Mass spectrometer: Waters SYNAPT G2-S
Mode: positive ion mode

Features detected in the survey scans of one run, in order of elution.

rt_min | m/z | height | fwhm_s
24.29 | 845.219 | 5.1e2 | 34
24.38 | 701.163 | 8.4e2 | 47
24.38 | 139.122 | 6.7e2 | 42
24.38 | 167.155 | 5.9e2 | 17
24.38 | 348.155 | 5.0e2 | 46
24.44 | 618.103 | 1.3e3 | 24
24.44 | 618.082 | 1.2e3 | 42
24.44 | 804.226 | 1.1e3 | 29
24.44 | 357.240 | 5.4e2 | 29
24.44 | 785.143 | 5.2e2 | 38
24.52 | 649.415 | 9.7e2 | 67
24.52 | 170.129 | 8.2e2 | 67
24.52 | 663.459 | 7.9e2 | 26
24.58 | 252.169 | 5.7e2 | 34
24.64 | 522.596 | 6.6e2 | 42
